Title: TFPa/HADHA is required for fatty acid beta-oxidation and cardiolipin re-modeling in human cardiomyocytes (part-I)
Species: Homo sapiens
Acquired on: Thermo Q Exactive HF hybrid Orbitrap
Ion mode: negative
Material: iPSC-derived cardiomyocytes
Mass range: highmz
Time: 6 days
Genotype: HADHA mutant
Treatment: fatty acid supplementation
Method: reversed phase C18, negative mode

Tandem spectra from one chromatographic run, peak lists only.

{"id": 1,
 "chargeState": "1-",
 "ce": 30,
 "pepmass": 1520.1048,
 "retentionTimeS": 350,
 "data": [[304.2435, 100], [305.2502, 79], [711.3337, 44], [303.2328, 43], [750.5386, 35], [540.1448, 27], [500.2020, 23], [283.2625, 23], [272.1278, 21], [543.8462, 21], [144.1389, 21], [91.3162, 20], [125.0720, 18]]}

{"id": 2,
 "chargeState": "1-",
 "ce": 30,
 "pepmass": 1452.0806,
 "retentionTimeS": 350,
 "data": [[281.2485, 100], [303.2329, 95], [750.5461, 65], [255.2331, 46], [700.5291, 42], [464.3132, 14], [304.2601, 9], [78.9580, 6], [259.2433, 5], [436.2859, 5], [196.0381, 4]]}

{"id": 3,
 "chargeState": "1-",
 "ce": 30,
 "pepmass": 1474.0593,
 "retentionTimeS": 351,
 "data": [[281.2488, 100], [304.2546, 75], [303.2325, 64], [700.5236, 28], [750.5464, 28], [255.2337, 23], [459.6804, 20], [1436.6348, 17], [1051.6776, 17], [140.0119, 16], [81.1030, 13]]}

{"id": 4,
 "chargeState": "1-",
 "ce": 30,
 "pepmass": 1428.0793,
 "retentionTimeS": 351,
 "data": [[281.2489, 100], [304.2324, 31], [726.5474, 11], [711.3614, 10], [611.4803, 9], [725.8784, 9], [255.2321, 9], [394.1356, 8], [920.5753, 8], [249.7341, 8], [740.5566, 8], [601.3081, 8], [435.1666, 7]]}

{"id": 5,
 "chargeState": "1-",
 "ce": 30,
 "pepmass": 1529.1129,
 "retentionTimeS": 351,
 "data": [[304.2333, 100], [303.2327, 43], [750.5443, 33], [330.5296, 29], [75.0820, 22], [180.1840, 22], [405.6371, 21], [392.0599, 21], [215.7147, 21], [103.5033, 20], [199.2895, 20], [908.5092, 18]]}

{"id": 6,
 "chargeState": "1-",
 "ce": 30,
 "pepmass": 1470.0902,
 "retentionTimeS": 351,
 "data": [[304.2378, 100], [281.2482, 96], [305.2486, 79], [700.5278, 27], [283.2648, 26], [255.2327, 25], [824.5041, 20], [227.1594, 18], [302.7193, 16], [74.9432, 16], [140.9858, 16], [329.0647, 16]]}

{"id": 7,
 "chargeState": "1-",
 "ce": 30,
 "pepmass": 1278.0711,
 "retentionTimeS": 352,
 "data": [[304.2538, 100], [281.2477, 86], [726.5405, 30], [712.8939, 29], [378.0804, 20], [380.8851, 19], [585.1237, 16]]}

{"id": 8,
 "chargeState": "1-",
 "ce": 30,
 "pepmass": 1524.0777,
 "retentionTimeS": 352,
 "data": [[304.2364, 100], [303.2325, 74], [633.1191, 20], [750.5397, 20], [1207.7177, 20], [1377.1600, 18], [118.8863, 17], [115.2943, 17], [170.8904, 17], [298.3235, 17], [317.1026, 16], [303.8674, 16], [170.8014, 16], [236.9027, 15], [153.4119, 15]]}

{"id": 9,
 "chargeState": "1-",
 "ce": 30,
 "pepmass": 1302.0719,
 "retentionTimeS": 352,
 "data": [[303.2332, 100], [750.5444, 50], [304.2331, 9], [446.3057, 6], [464.3138, 6], [955.1411, 4]]}

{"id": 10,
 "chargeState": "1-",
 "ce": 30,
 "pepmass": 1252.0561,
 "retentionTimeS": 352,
 "data": [[281.2492, 100], [700.5295, 65], [304.2322, 48], [255.2335, 26], [269.1580, 15], [711.3180, 14], [632.8702, 13], [138.9281, 12], [109.9945, 11], [136.8620, 11], [74.9663, 10], [276.9694, 10]]}

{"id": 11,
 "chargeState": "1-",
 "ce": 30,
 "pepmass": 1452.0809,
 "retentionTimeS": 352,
 "data": [[281.2485, 100], [303.2326, 99], [750.5469, 57], [700.5313, 38], [255.2334, 32], [464.3163, 14], [304.2640, 9], [78.9578, 6], [196.0388, 4], [712.9162, 4]]}

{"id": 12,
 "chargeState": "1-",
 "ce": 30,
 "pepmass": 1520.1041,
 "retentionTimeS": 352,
 "data": [[305.2492, 100], [303.2324, 86], [750.5458, 59], [768.5515, 53], [283.2642, 41], [304.2603, 24], [333.2785, 18], [711.4395, 18], [1276.6068, 15], [304.2263, 14], [464.3199, 14], [756.3989, 13], [72.1648, 12], [236.0090, 12], [581.5825, 12], [1129.0486, 12], [580.5936, 12], [84.9487, 12], [299.6656, 11], [199.6006, 11], [130.5892, 10], [120.4284, 10]]}

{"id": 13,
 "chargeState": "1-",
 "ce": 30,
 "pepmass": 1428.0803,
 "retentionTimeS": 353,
 "data": [[281.2490, 100], [304.2300, 31], [711.9918, 19], [726.5439, 18], [700.5280, 18], [304.2697, 16], [436.8514, 12], [467.5624, 11], [570.2597, 11], [1276.1589, 11], [197.7734, 11], [769.5282, 10], [266.2388, 10], [266.2729, 9]]}

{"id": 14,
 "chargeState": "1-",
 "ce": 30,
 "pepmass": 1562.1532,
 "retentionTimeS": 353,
 "data": [[303.2345, 100], [304.2539, 64], [750.5364, 28], [751.5517, 22], [860.0557, 18], [367.6788, 18], [711.3257, 18], [505.6446, 16], [544.7571, 15], [78.9575, 15], [711.4477, 15], [338.7147, 14], [360.9568, 14]]}

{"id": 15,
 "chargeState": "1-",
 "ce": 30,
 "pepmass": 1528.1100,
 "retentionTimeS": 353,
 "data": [[303.2332, 100], [329.2479, 72], [750.5439, 38], [304.2464, 36], [776.5604, 36], [464.3157, 22], [78.9578, 12], [446.3071, 10], [196.0375, 9], [712.9039, 9], [1185.9755, 7], [1512.4695, 7], [1471.9247, 7], [177.3648, 6], [70.4535, 5]]}

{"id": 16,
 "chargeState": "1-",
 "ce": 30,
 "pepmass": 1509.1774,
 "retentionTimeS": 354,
 "data": [[303.2337, 100], [750.5448, 58], [751.5483, 48], [304.2506, 21], [1014.0482, 10], [422.4406, 10], [456.0878, 10], [102.8018, 9], [131.7298, 9], [196.5805, 9]]}

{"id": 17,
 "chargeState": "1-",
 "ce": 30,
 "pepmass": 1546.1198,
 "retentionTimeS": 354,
 "data": [[304.2335, 100], [333.2825, 40], [713.1562, 34], [1379.2108, 29], [303.2342, 26], [345.3158, 22], [1409.5995, 22], [89.7607, 21], [137.4029, 21], [181.8754, 20], [96.9420, 19], [101.0708, 19]]}

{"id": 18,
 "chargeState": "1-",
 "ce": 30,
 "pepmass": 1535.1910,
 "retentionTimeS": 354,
 "data": [[304.2361, 100], [303.2315, 34], [329.2477, 24], [713.5731, 18], [598.0294, 18], [123.9844, 15], [322.9230, 15], [164.2179, 15], [161.6873, 14], [72.5732, 14], [115.1852, 13]]}

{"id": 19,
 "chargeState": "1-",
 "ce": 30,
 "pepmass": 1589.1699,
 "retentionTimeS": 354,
 "data": [[304.2550, 100], [303.2342, 33], [682.2933, 30], [365.9209, 30], [1088.1093, 29], [1422.6377, 29], [983.3151, 28], [341.5343, 27], [70.9084, 25], [205.7753, 25], [153.8168, 24], [86.7204, 24], [96.0187, 23], [182.0969, 23]]}

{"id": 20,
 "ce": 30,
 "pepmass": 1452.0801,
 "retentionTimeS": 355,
 "data": [[304.2415, 100], [281.2478, 34], [303.2336, 26], [711.3494, 26], [1079.3348, 25], [1407.6753, 20], [888.4436, 19], [363.9135, 19], [227.2308, 18]]}

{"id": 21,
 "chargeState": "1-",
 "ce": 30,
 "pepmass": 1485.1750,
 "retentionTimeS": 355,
 "data": [[281.2484, 100], [726.5408, 38], [304.2462, 32], [711.3365, 8], [1107.2560, 7], [788.8342, 7], [642.9072, 7], [403.0641, 6], [76.9713, 6], [735.4463, 6], [189.1756, 6]]}

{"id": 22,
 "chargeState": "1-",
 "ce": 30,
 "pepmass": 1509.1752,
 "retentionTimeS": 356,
 "data": [[303.2340, 100], [750.5416, 48], [304.2635, 38], [713.1353, 22], [304.2233, 20], [1022.7807, 12], [693.7147, 11], [296.9562, 11], [126.1346, 11], [583.2630, 11], [670.4210, 10], [210.0232, 10], [226.3056, 10], [78.8787, 10]]}

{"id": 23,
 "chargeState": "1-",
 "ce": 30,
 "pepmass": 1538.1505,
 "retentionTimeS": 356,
 "data": [[281.2484, 100], [726.5432, 16], [304.2267, 15], [864.8233, 9], [620.4963, 9], [1224.6545, 9], [558.1966, 9], [1502.1135, 8], [711.3455, 8], [375.2249, 8], [371.6894, 8], [411.0438, 7], [203.5242, 7], [364.2639, 7], [161.8877, 7], [71.7579, 7]]}

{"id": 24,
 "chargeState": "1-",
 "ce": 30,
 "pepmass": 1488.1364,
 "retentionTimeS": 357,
 "data": [[281.2488, 100], [726.5441, 45], [304.2513, 35], [279.2332, 32], [711.3892, 12], [1004.2255, 11], [307.2645, 10], [1367.2614, 10], [278.8529, 9], [971.6323, 9], [153.1777, 8], [144.8284, 7]]}

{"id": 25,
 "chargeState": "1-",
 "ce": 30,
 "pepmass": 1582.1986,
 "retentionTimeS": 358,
 "data": [[255.2332, 100], [304.2569, 80], [746.5758, 41], [713.5692, 20], [283.2646, 20], [1540.4631, 18], [1463.8827, 18], [244.0955, 18], [891.6909, 17], [528.4883, 15], [78.8276, 14], [218.6384, 14], [227.4689, 14], [565.9287, 14], [88.1828, 13], [85.6678, 13]]}

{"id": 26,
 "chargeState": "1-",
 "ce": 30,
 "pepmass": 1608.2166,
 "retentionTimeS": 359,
 "data": [[255.2329, 100], [304.2654, 42], [304.2250, 31], [1142.2601, 23], [1384.5348, 21], [781.9997, 21], [332.7087, 21], [97.4173, 20], [304.4387, 19], [385.0346, 18], [107.9255, 17], [426.9330, 17]]}

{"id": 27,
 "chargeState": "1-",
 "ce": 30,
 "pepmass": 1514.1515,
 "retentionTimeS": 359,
 "data": [[279.2328, 100], [304.2651, 32], [307.2627, 29], [726.5461, 27], [180.7621, 21], [281.2508, 21], [303.2359, 20], [1426.7916, 18], [1402.9613, 18], [1237.8933, 18], [90.0119, 17], [283.8865, 15], [253.2934, 15], [125.2169, 15], [608.4603, 15]]}

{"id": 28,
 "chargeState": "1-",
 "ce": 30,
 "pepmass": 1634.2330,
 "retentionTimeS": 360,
 "data": [[304.2606, 100], [711.4028, 29], [1207.7522, 27], [386.5757, 25], [860.8669, 24], [281.2464, 24], [955.5458, 23], [763.7134, 23], [221.7659, 22], [183.1626, 22], [97.3455, 20], [225.7690, 20]]}

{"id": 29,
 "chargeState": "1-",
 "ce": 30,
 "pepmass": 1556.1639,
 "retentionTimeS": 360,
 "data": [[305.2495, 100], [283.2653, 51], [304.2488, 44], [768.5540, 43], [713.2258, 13], [1452.1241, 9], [738.1964, 8], [72.3094, 8], [287.7624, 8], [954.7109, 8], [246.7903, 7], [86.2517, 7]]}

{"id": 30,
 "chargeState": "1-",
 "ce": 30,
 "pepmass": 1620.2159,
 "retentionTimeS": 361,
 "data": [[281.2483, 100], [304.2360, 71], [772.5855, 63], [1110.0165, 21], [283.2657, 19], [93.7122, 18], [88.6424, 17], [77.6201, 17], [251.0758, 17], [857.1619, 16], [466.4946, 16], [448.8453, 15], [86.1770, 14]]}

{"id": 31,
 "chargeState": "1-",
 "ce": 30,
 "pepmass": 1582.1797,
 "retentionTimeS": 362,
 "data": [[331.2649, 100], [304.2629, 98], [283.2643, 47], [795.5688, 45], [713.3870, 37], [975.1517, 26], [305.2480, 24], [413.6520, 23], [143.2034, 22], [117.6948, 21], [83.9159, 21], [277.5795, 20], [100.6002, 20], [144.4140, 20], [129.1055, 20], [88.4901, 19], [96.0914, 18]]}

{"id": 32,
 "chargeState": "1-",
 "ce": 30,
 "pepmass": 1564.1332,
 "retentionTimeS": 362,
 "data": [[304.2367, 100], [711.4142, 34], [305.2490, 30], [283.2639, 30], [1458.6399, 27], [1230.0720, 26], [762.8342, 24], [404.8768, 24], [115.8186, 23], [79.8223, 23], [108.3098, 22], [144.4814, 20]]}

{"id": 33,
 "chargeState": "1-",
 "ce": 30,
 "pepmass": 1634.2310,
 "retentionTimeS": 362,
 "data": [[281.2480, 100], [772.5928, 45], [304.2461, 32], [283.2644, 31], [1611.5714, 8], [493.0850, 7], [562.3559, 7], [634.6284, 6], [268.5678, 6], [89.0064, 6], [105.5830, 5], [149.5108, 5], [127.9851, 5], [76.8356, 5], [92.1114, 5]]}

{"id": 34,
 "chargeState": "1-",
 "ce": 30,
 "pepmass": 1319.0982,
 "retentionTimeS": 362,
 "data": [[305.2479, 100], [768.5564, 98], [304.2390, 54], [283.2639, 51], [711.2837, 27], [1115.7183, 16], [1126.8010, 15], [934.1550, 14], [462.5368, 13], [259.2354, 13]]}

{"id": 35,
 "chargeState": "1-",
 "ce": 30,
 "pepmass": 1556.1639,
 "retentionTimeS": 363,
 "data": [[305.2487, 100], [768.5570, 44], [283.2642, 43], [78.9582, 6], [140.0110, 5]]}

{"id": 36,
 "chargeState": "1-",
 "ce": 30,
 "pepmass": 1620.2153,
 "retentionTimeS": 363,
 "data": [[281.2488, 100], [772.5886, 75], [304.2305, 55], [283.2657, 25], [1141.1035, 23], [453.7848, 20], [510.4580, 20], [990.3101, 19], [713.9420, 19], [1086.4177, 18], [1323.5050, 18], [87.7148, 17], [154.3135, 17], [151.8927, 17], [150.1982, 16], [282.6797, 16]]}

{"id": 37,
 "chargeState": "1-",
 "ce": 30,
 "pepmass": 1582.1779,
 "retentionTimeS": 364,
 "data": [[305.2490, 100], [283.2638, 90], [768.5569, 66], [304.2290, 57], [304.2707, 46], [794.5657, 33], [331.2649, 30], [146.3217, 18], [496.9712, 18], [1109.5916, 18], [246.1662, 18], [120.2945, 17], [97.5488, 17], [537.9250, 17], [118.0693, 16]]}

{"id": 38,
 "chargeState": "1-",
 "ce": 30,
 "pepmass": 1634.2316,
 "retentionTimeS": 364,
 "data": [[281.2492, 100], [304.2283, 55], [283.2621, 39], [773.5903, 24], [772.5872, 23], [282.2528, 19], [714.1387, 15], [233.8660, 15], [463.3911, 14], [713.9831, 14], [869.7686, 14], [74.3032, 12], [71.7732, 12], [244.2124, 12], [168.4512, 12], [105.0632, 11], [77.8014, 10]]}

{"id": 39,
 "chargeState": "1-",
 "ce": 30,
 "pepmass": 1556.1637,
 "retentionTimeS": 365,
 "data": [[305.2487, 100], [768.5558, 52], [283.2637, 45], [304.2311, 12], [712.8044, 5], [305.2858, 5], [140.0112, 4]]}

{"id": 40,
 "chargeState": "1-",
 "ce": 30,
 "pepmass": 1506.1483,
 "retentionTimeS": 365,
 "data": [[269.2488, 100], [718.5370, 36], [304.2317, 18], [304.2720, 9], [712.6247, 9], [160.9099, 5], [759.9227, 5], [949.5363, 5], [574.9252, 5], [266.7059, 5], [202.3880, 4], [87.8572, 4]]}

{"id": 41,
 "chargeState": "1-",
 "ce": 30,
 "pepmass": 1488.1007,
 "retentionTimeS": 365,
 "data": [[305.2495, 100], [269.2496, 84], [304.2458, 69], [711.3110, 22], [283.2656, 21], [718.5421, 18], [768.5612, 18], [255.2325, 18], [109.9196, 15], [371.6601, 15], [324.2600, 13], [90.8676, 13], [80.9209, 13]]}

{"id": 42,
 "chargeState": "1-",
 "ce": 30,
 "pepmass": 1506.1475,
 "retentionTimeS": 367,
 "data": [[269.2484, 100], [304.2582, 33], [718.5400, 20], [712.7181, 20], [852.1631, 10], [553.6968, 9], [379.1155, 9], [912.4058, 9], [249.5623, 9], [206.2345, 9], [441.9116, 9], [466.2875, 8]]}

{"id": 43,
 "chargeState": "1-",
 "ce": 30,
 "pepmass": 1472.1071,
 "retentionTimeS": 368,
 "data": [[752.5595, 100], [333.2807, 90], [269.2487, 72], [304.2650, 50], [718.5389, 33], [304.2246, 33], [305.2503, 26], [712.6011, 22], [500.4419, 20], [738.1721, 19], [91.9575, 16]]}

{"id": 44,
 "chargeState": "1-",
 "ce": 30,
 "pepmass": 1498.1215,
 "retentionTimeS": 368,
 "data": [[333.2807, 100], [281.2491, 87], [304.2408, 81], [752.5541, 35], [283.2645, 25], [711.2499, 21], [744.5535, 20], [203.8995, 16], [965.6411, 15], [1493.9438, 14]]}

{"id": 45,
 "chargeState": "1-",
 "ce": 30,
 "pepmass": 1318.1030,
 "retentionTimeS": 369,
 "data": [[333.2797, 100], [752.5569, 43], [304.2609, 17], [711.4200, 13], [305.2511, 9], [436.2847, 7], [216.9613, 7], [95.8833, 6]]}

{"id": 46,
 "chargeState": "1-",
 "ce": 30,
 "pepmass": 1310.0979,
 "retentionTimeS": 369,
 "data": [[281.2483, 100], [744.5606, 37], [283.2643, 31], [304.2349, 25], [152.0935, 5], [712.8142, 5], [969.0993, 5], [662.7505, 5], [1188.0050, 5], [455.5275, 4], [372.4171, 4], [76.9811, 4]]}

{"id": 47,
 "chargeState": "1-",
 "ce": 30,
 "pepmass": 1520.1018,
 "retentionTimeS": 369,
 "data": [[333.2800, 100], [281.2490, 90], [304.2446, 70], [711.2757, 21], [1133.5878, 18], [625.2759, 17], [148.7639, 17], [440.3903, 17], [90.0750, 15], [447.1245, 15], [152.4655, 15], [72.3270, 15], [298.5439, 14], [228.7637, 14]]}

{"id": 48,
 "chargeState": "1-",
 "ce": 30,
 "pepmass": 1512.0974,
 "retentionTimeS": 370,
 "data": [[281.2484, 100], [283.2648, 35], [744.5468, 34], [304.2551, 31], [203.6872, 10], [711.3388, 9], [204.0399, 9], [195.7477, 8], [88.8612, 8]]}

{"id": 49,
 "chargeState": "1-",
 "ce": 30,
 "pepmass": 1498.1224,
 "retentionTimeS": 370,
 "data": [[333.2799, 100], [281.2487, 93], [752.5613, 36], [283.2642, 30], [744.5551, 27], [436.2861, 12], [305.2496, 9], [304.2262, 5], [140.0110, 5], [304.2666, 4], [78.9578, 4]]}

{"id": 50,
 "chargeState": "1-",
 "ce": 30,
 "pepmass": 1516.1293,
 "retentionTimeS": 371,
 "data": [[281.2476, 100], [304.2362, 49], [309.2781, 43], [770.5758, 18], [1065.5760, 17], [711.3679, 16], [112.8371, 15], [87.2984, 15], [185.3228, 15], [107.7199, 14], [474.7162, 13], [157.1490, 13], [133.6099, 13], [250.6865, 12], [177.6043, 12], [269.9967, 12], [155.8582, 12]]}

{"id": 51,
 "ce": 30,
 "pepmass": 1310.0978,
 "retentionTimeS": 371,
 "data": [[281.2488, 100], [744.5556, 50], [283.2650, 30], [304.2455, 17], [113.0231, 8], [711.4496, 6]]}

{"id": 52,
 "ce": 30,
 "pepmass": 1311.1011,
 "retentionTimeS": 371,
 "data": [[281.2482, 100], [745.5628, 51], [282.2510, 40], [744.5557, 33], [283.2656, 30], [304.2278, 17], [1079.1069, 12], [113.0230, 9], [711.3043, 8], [284.2673, 8], [161.0444, 8]]}

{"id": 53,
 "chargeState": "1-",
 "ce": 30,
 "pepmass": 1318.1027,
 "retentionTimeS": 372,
 "data": [[333.2797, 100], [752.5584, 47], [304.2436, 39], [712.8230, 8], [316.1639, 7], [355.9589, 7], [590.6811, 6], [381.7154, 6], [70.9462, 6], [305.2463, 6]]}

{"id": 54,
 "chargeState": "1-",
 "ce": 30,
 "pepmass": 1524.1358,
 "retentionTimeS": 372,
 "data": [[333.2804, 100], [281.2496, 91], [304.2362, 50], [778.5810, 28], [304.2725, 28], [309.2841, 24], [711.2939, 22], [744.5392, 18], [283.2639, 18], [82.0976, 16], [171.4864, 15], [185.5212, 14], [166.3596, 14], [84.8699, 12]]}

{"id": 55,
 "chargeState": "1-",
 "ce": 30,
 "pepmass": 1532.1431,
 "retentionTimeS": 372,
 "data": [[304.2433, 100], [333.2795, 100], [712.9097, 27], [420.7742, 21], [252.0078, 20], [905.1246, 17], [270.3987, 17], [281.2502, 17], [744.5527, 17]]}

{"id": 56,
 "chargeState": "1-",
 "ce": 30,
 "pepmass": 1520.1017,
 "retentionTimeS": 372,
 "data": [[281.2487, 100], [333.2802, 83], [304.2300, 63], [304.2706, 38], [858.1480, 23], [752.5530, 22], [313.7401, 21], [272.6990, 21], [191.7889, 20], [1483.8956, 20], [388.5667, 19], [103.2505, 19], [120.5262, 19], [112.5394, 18], [319.1496, 18], [90.3946, 18], [257.3807, 18]]}

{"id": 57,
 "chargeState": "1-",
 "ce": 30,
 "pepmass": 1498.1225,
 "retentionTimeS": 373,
 "data": [[281.2482, 100], [333.2801, 91], [752.5588, 51], [744.5504, 43], [283.2654, 35], [304.2397, 32], [712.8440, 11], [305.2491, 10], [78.9576, 8], [272.9504, 6], [634.9863, 6], [162.1427, 6], [76.0707, 5]]}

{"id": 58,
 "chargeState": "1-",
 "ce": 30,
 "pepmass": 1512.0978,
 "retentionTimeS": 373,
 "data": [[281.2480, 100], [283.2648, 39], [304.2289, 21], [744.5549, 18], [741.4755, 9], [562.3180, 9], [711.3000, 8], [473.3319, 8], [289.7008, 8], [711.4410, 8], [251.4262, 8], [97.6176, 7]]}

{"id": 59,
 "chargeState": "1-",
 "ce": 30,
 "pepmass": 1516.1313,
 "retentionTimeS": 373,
 "data": [[281.2489, 100], [304.2574, 49], [712.8446, 21], [744.5569, 16], [460.6568, 15], [568.8941, 15], [89.7459, 15], [180.1578, 14], [198.0456, 14], [196.5139, 14], [307.1727, 14], [347.6402, 13], [314.9907, 13], [80.8474, 12], [89.8646, 12]]}

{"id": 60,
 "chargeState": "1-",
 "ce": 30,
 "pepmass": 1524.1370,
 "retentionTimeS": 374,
 "data": [[281.2488, 100], [304.2387, 88], [333.2797, 77], [778.5735, 32], [744.5531, 32], [273.6870, 18], [386.7284, 15], [585.9133, 14], [197.5094, 14], [465.3475, 14], [436.1935, 14]]}
